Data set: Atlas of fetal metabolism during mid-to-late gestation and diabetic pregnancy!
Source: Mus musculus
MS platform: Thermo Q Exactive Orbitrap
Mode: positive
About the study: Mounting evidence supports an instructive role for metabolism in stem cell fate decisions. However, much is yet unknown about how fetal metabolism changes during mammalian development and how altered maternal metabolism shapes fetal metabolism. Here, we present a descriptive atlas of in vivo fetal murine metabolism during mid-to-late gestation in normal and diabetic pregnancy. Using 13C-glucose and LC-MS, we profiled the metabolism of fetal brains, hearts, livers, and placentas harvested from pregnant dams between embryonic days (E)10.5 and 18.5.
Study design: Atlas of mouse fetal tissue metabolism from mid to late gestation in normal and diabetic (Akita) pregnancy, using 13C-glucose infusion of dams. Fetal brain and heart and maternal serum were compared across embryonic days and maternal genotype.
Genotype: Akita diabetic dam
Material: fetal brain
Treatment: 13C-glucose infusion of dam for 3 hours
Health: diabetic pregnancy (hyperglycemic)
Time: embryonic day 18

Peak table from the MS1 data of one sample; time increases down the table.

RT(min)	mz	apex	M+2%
26.24	170.0809	3.8e3	-
26.30	212.1229	4.6e3	-
26.30	254.1491	4.2e3	-
26.30	226.1218	3.9e3	-
26.42	212.0904	5.3e4	-
26.42	333.1880	3.9e3	-
26.42	215.1384	3.7e3	-
26.42	241.1788	3.7e3	-
26.47	171.1200	7.2e3	-
26.47	460.0326	4.1e3	-
26.53	212.1301	2.8e4	-
26.53	212.0509	8.9e3	-
26.53	422.1831	3.9e3	-
26.53	146.1650	3.7e3	-
26.60	186.2213	3.8e4	-
26.60	200.2368	8.1e3	-
26.60	366.2092	4.6e3	-
26.66	180.1126	4.5e3	-
26.66	371.3143	4.2e3	-
26.66	136.1119	4.1e3	-
26.72	212.1184	5.7e3	-
26.72	213.1952	5.6e3	-
26.72	538.0110	4.8e3	-
26.72	174.1848	4.6e3	-
26.77	158.1900	3.8e4	-
26.77	212.0118	3.6e4	-
26.77	214.2161	6.9e3	-
26.77	194.1538	6.8e3	-
26.77	253.1470	4.2e3	-
26.77	167.0813	4.1e3	-
26.83	239.1483	6.4e3	-
26.83	199.0964	4.6e3	-
26.83	299.1591	4.5e3	-
26.83	139.0750	4.0e3	-
26.83	382.0392	3.7e3	-
26.89	135.1166	5.6e3	-
26.89	410.1830	4.1e3	-
26.95	239.2363	5.0e3	-
26.95	227.1632	4.7e3	-
26.95	190.1434	4.5e3	-
